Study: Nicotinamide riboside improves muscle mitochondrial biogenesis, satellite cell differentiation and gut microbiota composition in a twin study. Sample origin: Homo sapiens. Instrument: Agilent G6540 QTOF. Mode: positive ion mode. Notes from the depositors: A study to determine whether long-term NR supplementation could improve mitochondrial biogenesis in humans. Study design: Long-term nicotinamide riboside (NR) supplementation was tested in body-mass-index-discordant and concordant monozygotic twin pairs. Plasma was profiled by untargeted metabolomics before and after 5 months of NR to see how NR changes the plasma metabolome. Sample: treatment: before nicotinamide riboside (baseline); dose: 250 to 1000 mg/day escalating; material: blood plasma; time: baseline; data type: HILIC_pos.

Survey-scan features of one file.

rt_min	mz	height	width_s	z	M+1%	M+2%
1.42	1029.687	9.9e3	3	1	62	-
1.42	502.327	3.8e3	3	1	23	-
1.42	558.293	2.7e3	4	1	43	-
1.43	1037.652	5.9e3	4	1	52	-
1.43	1534.995	3.3e3	3	1	78	48
1.43	1027.680	2.6e3	2	-	-	-
1.44	1015.670	3.9e5	3	1	54	25
1.44	1005.689	6.8e3	4	1	52	18
1.45	508.372	2.7e4	4	1	30	-
1.45	184.073	2.2e4	5	1	7	-
1.45	1488.003	7.6e3	3	1	44	15
1.45	125.000	5.1e3	5	-	-	-
1.45	258.110	2.4e3	6	-	-	-
1.46	496.339	5.9e6	4	1	26	4
1.46	991.672	7.3e5	3	1	54	16
1.46	478.329	1.0e4	4	1	27	-
1.46	1511.002	5.1e3	4	1	98	55
1.47	518.323	6.5e4	4	1	28	-
1.47	1013.655	1.7e4	5	1	56	-
1.47	534.294	7.6e3	5	1	27	13
1.48	989.657	3.5e4	4	1	55	-
1.49	494.325	2.6e5	4	1	24	-
1.49	977.662	6.5e3	4	1	56	-
1.49	516.307	2.8e3	4	1	24	-
1.51	202.180	4.1e4	3	1	16	2
1.51	384.775	2.2e3	3	2	59	-
1.52	482.325	6.9e4	4	1	25	4
1.53	482.358	6.8e4	3	1	25	5
1.53	132.101	2.3e3	4	-	-	-
1.54	137.046	5.5e4	3	1	6	1
1.54	319.166	3.3e3	4	-	-	-
1.54	266.138	3.0e3	4	-	-	-
1.54	250.104	2.8e3	3	-	-	-
1.55	338.342	6.3e3	103	-	-	-
1.57	247.144	5.2e4	3	1	14	2
1.57	188.071	4.6e3	3	1	11	-
1.57	963.641	2.5e3	4	1	41	-
1.58	468.309	1.2e5	4	1	23	4
1.58	490.290	3.8e3	4	1	29	-
1.59	244.155	3.8e3	3	-	-	-
1.63	257.150	3.1e3	4	-	-	-
1.64	130.109	3.5e4	3	1	6	-
1.64	76.076	2.4e4	3	1	3	-
1.64	151.144	2.2e4	3	1	10	-
1.64	166.073	9.1e3	3	1	8	-
1.65	258.109	3.1e3	4	-	-	-
1.65	350.326	2.5e3	108	-	-	-
1.68	304.212	2.7e4	4	1	16	3
1.69	103.955	3.4e3	103	-	-	-
1.71	181.053	4.1e3	3	-	-	-
1.72	232.155	4.8e4	4	1	14	3
1.72	228.196	2.8e3	57	-	-	-
1.74	243.185	6.1e3	4	2	34	-
1.74	526.293	3.6e3	4	1	27	-
1.75	485.359	2.2e3	3	1	33	-
1.76	502.293	3.9e3	4	1	31	-
1.78	177.103	1.1e4	4	1	12	-
1.78	160.076	1.0e4	3	1	12	-
1.79	438.299	2.9e3	4	1	28	-
1.80	540.366	2.4e3	4	1	18	-
1.82	480.309	2.5e3	4	1	26	-
1.84	226.083	2.3e3	4	-	-	-
1.86	160.133	3.2e3	4	-	-	-
1.86	312.132	2.5e3	4	1	22	-
1.88	478.293	4.6e3	4	1	29	-
1.88	243.135	3.6e3	4	-	-	-
1.89	271.093	5.4e3	4	-	-	-
1.90	199.082	2.2e3	4	-	-	-
1.91	540.366	2.4e3	5	1	36	-
1.93	240.102	5.5e3	4	1	21	-
1.95	192.105	2.4e3	3	-	-	-
1.97	526.293	2.4e4	4	1	28	13
1.97	548.275	6.8e3	4	1	33	11
2.01	502.293	2.2e4	4	1	29	-
2.02	524.275	6.5e3	4	1	33	-
2.02	601.265	2.5e3	6	1	54	12
2.04	512.335	1.4e4	6	1	30	6
2.04	504.306	4.8e3	5	1	33	-
2.07	482.323	8.0e3	4	1	26	-
2.09	265.119	6.0e4	4	1	17	2
2.09	480.308	1.4e4	4	1	22	-
2.09	303.074	4.0e3	4	1	16	-
2.09	130.050	2.6e3	4	-	-	-
2.09	551.210	2.5e3	3	1	35	-
2.10	287.100	2.4e4	4	1	16	2
2.10	309.156	8.8e3	4	1	22	-
2.16	478.292	2.7e4	4	1	27	-
2.16	500.275	8.4e3	5	1	29	-
2.18	663.454	2.2e3	106	-	-	-
2.21	454.293	1.1e4	4	1	30	-
2.22	476.276	4.4e3	5	1	33	-
2.22	130.061	3.0e3	4	-	-	-
2.25	160.133	9.6e4	4	1	9	1
2.25	218.139	6.1e4	4	1	13	2
2.30	138.055	4.3e3	4	-	-	-
2.32	121.051	8.5e3	106	-	-	-
2.33	144.982	8.9e3	104	-	-	-
2.34	146.980	4.7e3	110	-	-	-
2.40	137.071	3.6e4	4	1	7	-
2.46	380.337	2.3e3	108	-	-	-
